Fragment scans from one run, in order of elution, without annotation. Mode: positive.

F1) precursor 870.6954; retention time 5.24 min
mz <- c(86.103, 125.005, 184.078, 185.080, 870.701)
intensity <- c(0.184, 0.117, 1.000, 0.069, 0.040)

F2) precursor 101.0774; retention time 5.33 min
mz <- c(76.523, 79.027, 85.527, 88.031, 98.015)
intensity <- c(1.000, 0.119, 0.224, 0.343, 0.288)

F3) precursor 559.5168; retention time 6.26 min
mz <- c(81.076, 86.102, 87.054, 112.056, 147.119, 155.007, 158.965, 163.105, 224.069, 240.924, 284.816, 299.175, 443.256, 559.520)
intensity <- c(0.079, 0.114, 0.188, 0.070, 0.111, 0.079, 0.073, 0.076, 0.088, 0.073, 0.070, 0.094, 0.070, 1.000)

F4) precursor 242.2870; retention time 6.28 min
mz <- c(85.097, 97.077, 111.034, 114.960, 242.290)
intensity <- c(0.158, 0.088, 0.079, 0.051, 1.000)

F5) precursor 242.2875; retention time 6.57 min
mz <- c(95.091, 122.065, 134.085, 160.090, 167.064, 205.114, 225.076, 226.081, 242.288)
intensity <- c(0.095, 0.078, 0.054, 0.092, 0.065, 0.119, 0.061, 0.071, 1.000)

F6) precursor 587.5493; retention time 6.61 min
mz <- c(81.038, 184.890, 216.920, 282.276, 283.288, 284.282, 300.308, 306.276, 347.040, 402.805, 421.882, 539.539, 584.819, 587.547)
intensity <- c(0.032, 0.031, 0.031, 0.051, 0.138, 0.038, 0.032, 0.044, 0.032, 0.034, 0.036, 0.036, 0.041, 1.000)

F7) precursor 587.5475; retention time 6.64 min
mz <- c(133.102, 216.924, 282.254, 283.285, 284.283, 300.312, 310.302, 322.865, 342.773, 372.218, 417.232, 527.310, 546.987, 587.545)
intensity <- c(0.099, 0.065, 0.057, 0.147, 0.074, 0.297, 0.054, 0.057, 0.057, 0.079, 0.059, 0.062, 0.059, 1.000)

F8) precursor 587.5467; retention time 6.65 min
mz <- c(87.088, 90.982, 101.075, 123.047, 129.068, 142.953, 236.923, 283.278, 284.289, 320.858, 325.085, 457.777, 553.488, 587.549)
intensity <- c(0.083, 0.047, 0.067, 0.057, 0.054, 0.057, 0.054, 0.288, 0.075, 0.083, 0.062, 0.057, 0.073, 1.000)

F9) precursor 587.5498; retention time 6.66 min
mz <- c(81.076, 85.107, 87.048, 163.152, 175.038, 264.279, 283.286, 284.278, 312.295, 385.037, 484.799, 504.722, 569.760, 587.549)
intensity <- c(0.042, 0.035, 0.039, 0.054, 0.048, 0.079, 0.237, 0.029, 0.046, 0.050, 0.025, 0.033, 0.039, 1.000)

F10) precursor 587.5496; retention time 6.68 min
mz <- c(95.092, 141.001, 146.908, 281.284, 282.277, 283.284, 284.289, 366.795, 407.236, 456.767, 585.409, 585.523, 585.741, 587.547)
intensity <- c(0.058, 0.063, 0.081, 0.103, 0.073, 0.209, 0.111, 0.058, 0.058, 0.065, 0.096, 0.118, 0.088, 1.000)

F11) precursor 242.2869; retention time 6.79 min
mz <- c(85.109, 105.044, 107.069, 113.026, 114.022, 115.023, 135.062, 147.041, 184.895, 206.061, 215.128, 223.167, 242.289)
intensity <- c(0.081, 0.096, 0.146, 0.146, 0.093, 0.158, 0.075, 0.065, 0.081, 0.056, 0.068, 0.065, 1.000)

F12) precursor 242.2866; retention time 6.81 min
mz <- c(97.112, 143.160, 162.106, 242.289)
intensity <- c(0.110, 0.081, 0.065, 1.000)

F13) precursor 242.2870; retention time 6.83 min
mz <- c(85.109, 100.120, 111.042, 129.057, 147.042, 228.141, 242.286)
intensity <- c(0.082, 0.104, 0.073, 0.184, 0.057, 0.054, 1.000)

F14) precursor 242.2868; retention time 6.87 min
mz <- c(113.027, 129.048, 143.068, 145.046, 149.085, 181.086, 207.123, 223.163, 242.287)
intensity <- c(0.048, 0.039, 0.094, 0.065, 0.101, 0.060, 0.070, 0.043, 1.000)

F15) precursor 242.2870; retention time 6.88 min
mz <- c(85.108, 97.108, 129.053, 131.051, 144.086, 146.092, 148.092, 159.016, 207.129, 226.147, 242.288)
intensity <- c(0.147, 0.075, 0.212, 0.065, 0.075, 0.098, 0.075, 0.062, 0.068, 0.055, 1.000)

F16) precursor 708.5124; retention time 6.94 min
mz <- c(147.124, 251.048, 307.109, 327.080, 383.144, 384.146, 439.204, 495.268, 496.268, 551.327, 552.337, 607.391, 663.450, 708.518)
intensity <- c(0.250, 0.402, 0.153, 1.000, 0.645, 0.226, 0.853, 0.910, 0.263, 0.381, 0.156, 0.272, 0.392, 0.170)

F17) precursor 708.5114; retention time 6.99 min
mz <- c(251.048, 327.079, 328.084, 383.138, 384.144, 439.203, 440.207, 495.265, 496.270, 551.325, 607.389, 608.397, 663.450, 708.514)
intensity <- c(0.315, 1.000, 0.120, 0.662, 0.167, 0.772, 0.135, 0.875, 0.378, 0.309, 0.225, 0.170, 0.213, 0.133)

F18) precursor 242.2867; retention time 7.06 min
mz <- c(77.010, 117.958, 129.056, 141.108, 145.037, 207.131, 210.118, 242.288)
intensity <- c(0.068, 0.077, 0.120, 0.074, 0.064, 0.068, 0.068, 1.000)

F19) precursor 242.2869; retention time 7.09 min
mz <- c(85.108, 129.057, 133.028, 145.044, 147.043, 175.040, 242.286)
intensity <- c(0.045, 0.065, 0.104, 0.071, 0.113, 0.083, 1.000)

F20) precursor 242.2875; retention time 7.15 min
mz <- c(85.111, 87.109, 108.080, 129.055, 131.031, 185.080, 223.169, 228.118, 242.288)
intensity <- c(0.101, 0.087, 0.059, 0.121, 0.082, 0.085, 0.048, 0.065, 1.000)

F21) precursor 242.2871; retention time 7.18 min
mz <- c(85.106, 129.055, 133.986, 139.081, 160.051, 164.074, 222.885, 223.162, 242.288)
intensity <- c(0.080, 0.089, 0.108, 0.117, 0.150, 0.113, 0.085, 0.113, 1.000)

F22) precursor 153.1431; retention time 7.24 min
mz <- c(96.084, 109.082, 122.090, 125.104, 138.094, 153.143)
intensity <- c(0.045, 0.099, 0.102, 0.117, 0.106, 1.000)

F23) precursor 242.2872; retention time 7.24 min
mz <- c(93.080, 113.022, 129.052, 152.067, 223.165, 242.285)
intensity <- c(0.131, 0.139, 0.229, 0.066, 0.066, 1.000)

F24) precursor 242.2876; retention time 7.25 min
mz <- c(75.031, 85.104, 107.054, 111.051, 122.091, 127.037, 129.053, 130.072, 132.988, 145.044, 147.027, 179.100, 242.286)
intensity <- c(0.096, 0.104, 0.107, 0.121, 0.118, 0.139, 0.254, 0.121, 0.096, 0.039, 0.064, 0.071, 1.000)

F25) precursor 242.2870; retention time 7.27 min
mz <- c(85.111, 129.054, 147.042, 157.094, 175.023, 184.988, 223.169, 242.287)
intensity <- c(0.053, 0.073, 0.086, 0.063, 0.049, 0.069, 0.109, 1.000)

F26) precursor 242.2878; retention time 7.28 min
mz <- c(92.052, 107.068, 111.042, 113.024, 129.055, 137.061, 144.046, 163.073, 203.138, 242.287)
intensity <- c(0.066, 0.080, 0.055, 0.050, 0.108, 0.064, 0.058, 0.075, 0.097, 1.000)

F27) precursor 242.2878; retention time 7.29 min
mz <- c(115.019, 129.050, 154.072, 242.286)
intensity <- c(0.037, 0.106, 0.052, 1.000)

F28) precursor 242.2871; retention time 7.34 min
mz <- c(95.012, 113.024, 129.051, 133.029, 145.051, 148.093, 223.160, 224.099, 242.288)
intensity <- c(0.107, 0.112, 0.180, 0.082, 0.120, 0.082, 0.090, 0.077, 1.000)

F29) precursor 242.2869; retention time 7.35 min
mz <- c(85.110, 95.012, 111.032, 118.036, 118.075, 127.037, 129.057, 145.041, 147.047, 186.085, 242.286)
intensity <- c(0.090, 0.090, 0.071, 0.055, 0.061, 0.055, 0.094, 0.087, 0.100, 0.055, 1.000)

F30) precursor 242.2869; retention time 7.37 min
mz <- c(81.043, 111.042, 113.024, 126.129, 129.050, 197.116, 242.286)
intensity <- c(0.195, 0.157, 0.275, 0.047, 0.136, 0.051, 1.000)

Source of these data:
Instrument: impact
Run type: blank
Method: organic extract, LC-MS positive
Project: Leishmania major ear infection Apr 2017
